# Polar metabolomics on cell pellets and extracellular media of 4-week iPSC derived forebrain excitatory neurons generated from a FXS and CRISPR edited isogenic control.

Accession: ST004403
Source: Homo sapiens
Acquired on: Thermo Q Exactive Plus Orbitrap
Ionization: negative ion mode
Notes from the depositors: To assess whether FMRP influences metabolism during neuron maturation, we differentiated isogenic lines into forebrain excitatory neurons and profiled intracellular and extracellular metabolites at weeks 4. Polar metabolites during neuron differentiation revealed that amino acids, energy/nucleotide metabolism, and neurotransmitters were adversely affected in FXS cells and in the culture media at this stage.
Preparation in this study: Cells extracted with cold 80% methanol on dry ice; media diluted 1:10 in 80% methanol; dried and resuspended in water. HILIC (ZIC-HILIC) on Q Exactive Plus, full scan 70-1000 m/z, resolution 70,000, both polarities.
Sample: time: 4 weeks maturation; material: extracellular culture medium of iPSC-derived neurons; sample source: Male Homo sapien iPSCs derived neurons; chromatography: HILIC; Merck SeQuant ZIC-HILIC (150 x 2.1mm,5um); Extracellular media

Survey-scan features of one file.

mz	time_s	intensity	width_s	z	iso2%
170.046	309	1.4e5	22	-	-
201.089	309	1.3e5	49	-	-
244.084	309	1.1e5	4	-	-
146.046	309	1.1e5	22	-	-
207.088	309	1.1e5	23	-	-
269.116	309	1.0e5	32	-	-
181.051	309	9.4e4	20	-	-
153.066	309	9.3e4	42	-	-
84.044	309	8.8e4	37	-	-
131.060	309	8.5e4	32	-	-
164.065	309	7.9e4	22	-	-
268.096	309	7.6e4	10	-	-
281.116	309	7.5e4	6	-	-
206.068	309	7.3e4	12	-	-
259.095	309	7.2e4	4	-	-
149.071	309	7.1e4	21	-	-
253.121	309	6.9e4	38	-	-
258.100	309	6.7e4	14	-	-
231.100	309	6.5e4	24	-	-
254.116	309	6.3e4	7	-	-
227.093	309	5.9e4	6	-	-
245.116	309	5.8e4	6	-	-
283.095	309	5.7e4	6	-	-
162.959	311	1.9e5	20	-	-
194.939	311	9.7e4	17	-	-
198.954	311	6.4e4	12	-	-
136.039	311	5.3e4	9	-	-
317.149	311	8.9e4	13	1	-
100.984	312	1.3e5	33	-	-
228.932	312	9.9e4	18	-	-
227.107	312	8.1e4	9	-	-
298.914	312	5.2e4	22	-	-
117.019	314	2.2e5	6	-	-
130.081	314	7.7e4	10	-	-
132.867	314	5.8e4	17	-	-
122.966	315	7.7e4	22	-	-
207.545	315	5.5e4	7	-	-
416.098	316	3.4e5	12	1	-
215.064	316	2.4e5	9	-	-
76.003	318	2.2e5	7	-	-
117.020	318	2.2e5	6	-	-
176.057	318	1.4e5	79	-	-
313.931	318	1.4e5	13	1	5
130.081	318	1.2e5	12	-	-
126.030	318	9.2e4	65	-	-
206.068	318	8.0e4	12	-	-
109.003	318	7.2e4	10	-	-
148.070	318	6.6e4	20	-	-
139.061	318	6.5e4	26	-	-
107.060	318	6.4e4	11	-	-
276.044	318	5.7e4	12	-	-
72.992	318	5.7e4	9	-	-
94.003	319	3.0e5	13	-	-
283.164	319	2.9e5	10	1	-
160.062	319	2.2e5	36	-	-
178.062	319	2.0e5	69	-	-
200.057	319	1.9e5	37	-	-
179.057	319	1.8e5	82	-	-
94.040	319	1.4e5	72	-	-
180.077	319	1.3e5	43	-	-
242.105	319	1.3e5	15	-	-
218.068	319	1.1e5	22	-	-
119.035	319	1.0e5	11	-	-
219.088	319	1.0e5	14	-	-
144.019	319	8.8e4	16	-	-
151.070	319	8.2e4	14	-	-
179.093	319	7.8e4	20	-	-
197.058	319	7.6e4	14	-	-
106.043	319	7.5e4	10	-	-
180.041	319	7.3e4	14	-	-
92.013	319	7.0e4	7	-	-
165.066	319	6.8e4	14	-	-
124.059	319	6.7e4	14	-	-
215.057	319	6.6e4	22	-	-
189.089	319	6.5e4	37	-	-
83.032	319	6.4e4	11	-	-
147.075	319	6.4e4	7	-	-
226.084	319	6.2e4	34	-	-
103.029	319	6.2e4	9	-	-
163.050	319	6.1e4	7	-	-
270.111	319	5.9e4	12	-	-
186.041	319	5.8e4	12	-	-
124.014	319	5.7e4	7	-	-
208.062	319	5.7e4	10	-	-
221.068	319	5.7e4	6	-	-
160.087	319	5.6e4	9	-	-
199.098	319	5.5e4	13	-	-
82.945	319	5.3e4	7	-	-
304.053	320	1.4e5	10	-	-
219.077	321	1.2e5	12	-	-
215.093	321	1.1e5	68	-	-
130.091	321	1.0e5	12	-	-
131.083	321	7.3e4	12	-	-
134.054	321	6.4e4	13	-	-
118.050	321	6.4e4	9	-	-
217.084	321	6.1e4	7	-	-
296.127	321	5.7e4	19	-	-
322.069	322	3.6e5	4	-	-
235.954	322	1.6e5	14	-	-
390.168	322	8.9e4	4	-	-
365.038	322	8.5e4	4	-	-
198.954	322	7.2e4	10	-	-
90.970	322	6.3e4	19	-	-
299.066	322	2.1e5	5	-	-
489.035	324	2.0e5	4	1	-
79.954	324	1.3e5	7	-	-
110.071	324	1.1e5	31	-	-
123.066	324	9.9e4	24	-	-
174.041	324	8.7e4	14	-	-
155.045	324	7.3e4	6	-	-
205.092	324	6.0e4	9	-	-
77.968	324	5.6e4	10	-	-
103.998	324	5.4e4	6	-	-
519.155	324	1.1e5	7	-	-
757.255	325	1.3e5	6	-	-
149.071	325	8.2e4	13	-	-
136.990	325	5.8e4	7	-	-
418.047	325	5.3e4	4	-	-
419.043	325	1.5e5	5	-	-
79.954	326	3.3e5	6	-	-
222.078	326	9.6e4	17	-	-
131.070	326	5.9e4	6	-	-
129.037	328	3.8e5	6	-	-
299.092	329	2.2e5	16	-	-
213.078	331	1.4e5	46	-	-
251.105	331	1.2e5	13	-	-
189.041	331	1.2e5	7	-	-
267.101	331	1.0e5	4	-	-
227.068	331	8.3e4	5	-	-
225.089	332	3.7e5	8	-	-
188.057	332	3.3e5	4	-	-
156.056	332	2.8e5	8	-	-
155.035	332	2.6e5	7	-	-
117.019	332	2.5e5	16	-	-
228.089	332	2.4e5	6	-	-
211.073	332	2.1e5	7	-	-
199.073	332	1.9e5	7	-	-
178.061	332	1.8e5	7	-	-
176.046	332	1.8e5	6	-	-
162.078	332	1.7e5	6	-	-
224.094	332	1.7e5	6	-	-
251.071	332	1.6e5	8	-	-
205.073	332	1.6e5	7	-	-
199.062	332	1.5e5	7	-	-
93.970	332	1.5e5	8	-	-
97.045	332	1.4e5	17	-	-
200.057	332	1.4e5	7	-	-
170.046	332	1.4e5	6	-	-
121.059	332	1.4e5	7	-	-
243.100	332	1.3e5	4	-	-
218.104	332	1.2e5	6	-	-
97.003	332	1.1e5	6	-	-
223.073	332	9.5e4	10	-	-
136.005	332	9.0e4	6	-	-
241.085	334	1.2e5	8	-	-
187.081	334	8.5e4	10	-	-
253.086	335	1.8e5	11	-	-
473.175	335	1.1e5	11	-	-
240.084	335	1.2e5	14	-	-
275.048	335	1.1e5	12	-	-
237.129	336	3.1e5	10	-	-
137.103	336	2.6e5	14	-	-
475.163	336	2.0e5	8	-	-
143.070	336	1.2e5	11	-	-
90.026	336	1.0e5	42	-	-
123.044	336	6.9e4	6	-	-
131.083	339	3.2e5	16	-	-
79.953	339	2.7e5	8	-	-
130.134	339	2.2e5	10	-	-
87.089	339	6.6e4	7	-	-
165.074	341	8.0e4	10	-	-
89.025	341	7.0e4	6	-	-
236.977	341	1.9e5	6	-	-
130.077	342	2.1e5	4	-	-
141.030	342	9.9e4	14	-	-
273.111	342	6.7e4	9	-	-
71.012	342	6.6e4	6	-	-
128.071	343	2.5e5	28	-	-
144.066	343	8.7e4	24	-	-
449.183	344	5.4e4	10	-	-
499.167	345	2.6e5	11	1	-
513.147	345	1.7e5	10	1	24
419.171	345	5.6e4	7	-	-
458.201	345	2.4e5	10	1	-
419.043	346	1.8e5	7	-	-
142.065	346	1.3e5	13	-	-
119.035	346	1.1e5	23	-	-
757.254	346	1.1e5	7	-	-
99.055	346	9.9e4	29	-	-
84.044	346	9.6e4	56	-	-
139.061	346	9.2e4	11	-	-
141.020	346	9.2e4	6	-	-
204.079	346	8.7e4	13	-	-
129.045	346	8.7e4	6	-	-
135.011	346	8.6e4	20	-	-
199.081	346	8.5e4	23	-	-
176.093	346	7.8e4	9	-	-
92.013	346	7.8e4	24	-	-
186.055	346	6.9e4	6	-	-
423.156	346	6.8e4	8	-	-
